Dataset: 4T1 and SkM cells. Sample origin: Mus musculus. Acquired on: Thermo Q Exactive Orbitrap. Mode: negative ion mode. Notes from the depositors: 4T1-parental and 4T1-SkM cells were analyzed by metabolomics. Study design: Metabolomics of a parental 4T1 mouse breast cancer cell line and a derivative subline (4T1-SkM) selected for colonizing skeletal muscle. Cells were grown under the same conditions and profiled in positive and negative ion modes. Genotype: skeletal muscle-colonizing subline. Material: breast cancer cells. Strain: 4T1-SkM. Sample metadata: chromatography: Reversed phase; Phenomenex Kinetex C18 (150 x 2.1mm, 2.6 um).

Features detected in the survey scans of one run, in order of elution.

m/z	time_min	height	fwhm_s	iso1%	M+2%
208.983	0.78	1.0e5	2	-	-
386.017	0.78	9.7e4	1	-	-
282.958	0.78	7.8e4	2	-	-
103.039	0.78	7.7e4	2	-	-
187.990	0.78	7.6e4	1	-	-
152.977	0.78	7.5e4	2	-	-
122.035	0.78	7.2e4	8	-	-
360.974	0.78	7.0e4	1	-	-
305.069	0.78	6.5e4	2	-	-
141.029	0.78	6.3e4	7	-	-
350.945	0.78	5.5e4	1	-	-
167.833	0.78	5.5e4	6	-	-
102.018	0.78	5.0e4	9	-	-
208.946	0.78	4.8e4	3	-	-
181.882	0.78	3.8e4	2	-	-
272.930	0.78	3.8e4	2	-	-
121.039	0.78	3.3e4	10	-	-
587.031	0.78	3.1e4	3	-	-
155.045	0.78	3.1e4	4	-	-
120.055	0.78	3.0e4	5	-	-
143.045	0.78	2.6e4	5	-	-
145.962	0.78	2.6e4	4	-	-
100.039	0.78	2.6e4	4	-	-
161.044	0.78	2.1e4	2	-	-
112.039	0.78	1.5e4	5	-	-
216.919	0.79	1.0e5	2	-	-
254.917	0.79	9.3e4	2	-	-
99.924	0.79	8.9e4	3	-	-
244.888	0.79	6.4e4	2	-	-
234.859	0.79	6.2e4	2	-	-
171.946	0.79	5.7e4	2	-	-
118.941	0.79	5.5e4	1	-	-
176.900	0.79	5.0e4	2	-	-
236.856	0.79	4.5e4	2	-	-
274.878	0.79	3.4e4	2	-	-
238.901	0.79	3.1e4	2	-	-
322.904	0.79	2.9e4	2	-	-
212.877	0.79	2.8e4	2	-	-
579.028	0.79	2.7e4	2	-	-
312.876	0.79	2.5e4	2	-	-
289.010	0.80	2.2e4	3	-	-
108.901	0.80	2.0e4	7	-	-
132.922	0.80	2.0e4	6	-	-
132.873	0.80	1.2e4	4	-	-
212.886	0.81	9.9e4	7	-	-
162.841	0.81	9.4e4	6	-	-
71.012	0.81	6.7e4	4	-	-
236.866	0.81	5.7e4	7	-	-
268.801	0.81	4.4e4	4	-	-
278.830	0.81	4.0e4	6	-	-
136.917	0.81	4.0e4	9	-	-
402.995	0.81	3.8e4	7	-	-
104.974	0.81	3.5e4	2	-	-
276.833	0.81	3.0e4	7	-	-
330.801	0.81	2.5e4	4	-	-
304.853	0.81	2.5e4	7	-	-
328.804	0.81	2.3e4	4	-	-
280.874	0.81	2.1e4	5	-	-
166.974	0.81	1.8e4	6	-	-
346.817	0.81	1.7e4	3	-	-
274.840	0.81	1.6e4	4	-	-
362.812	0.81	1.5e4	4	-	-
222.868	0.81	1.4e4	4	-	-
344.820	0.81	1.3e4	3	-	-
292.900	0.81	1.2e4	5	-	-
414.805	0.81	1.1e4	2	-	-
456.910	0.81	1.0e4	5	-	-
238.863	0.81	9.4e3	4	-	-
252.905	0.81	9.3e3	5	-	-
294.804	0.81	8.4e3	3	-	-
234.869	0.82	8.3e4	7	-	-
164.839	0.82	8.1e4	6	-	-
150.886	0.82	6.3e4	6	-	-
272.843	0.82	4.7e4	5	-	-
188.865	0.82	3.9e4	22	-	-
84.950	0.82	3.8e4	6	-	-
210.842	0.82	3.1e4	5	-	-
294.824	0.82	2.1e4	4	-	-
280.827	0.82	1.9e4	4	-	-
168.831	0.82	1.6e4	5	-	-
360.815	0.82	1.5e4	4	-	-
138.914	0.82	1.4e4	5	-	-
170.901	0.82	1.4e4	5	-	-
110.898	0.82	1.2e4	4	-	-
352.903	0.82	9.7e3	5	-	-
210.937	0.82	7.4e3	4	-	-
222.915	0.82	8.6e4	8	-	-
274.887	0.82	5.8e4	7	-	-
189.863	0.82	3.8e4	25	-	-
129.870	0.82	3.4e4	6	-	-
270.798	0.82	2.8e4	4	-	-
266.804	0.82	2.3e4	5	-	-
256.853	0.82	1.7e4	5	-	-
184.959	0.82	1.4e4	9	-	-
189.881	0.82	1.3e4	5	-	-
212.839	0.82	1.3e4	4	-	-
195.810	0.82	1.2e4	4	-	-
378.894	0.82	1.2e4	5	-	-
246.824	0.82	1.1e4	6	-	-
254.944	0.82	1.1e4	9	-	-
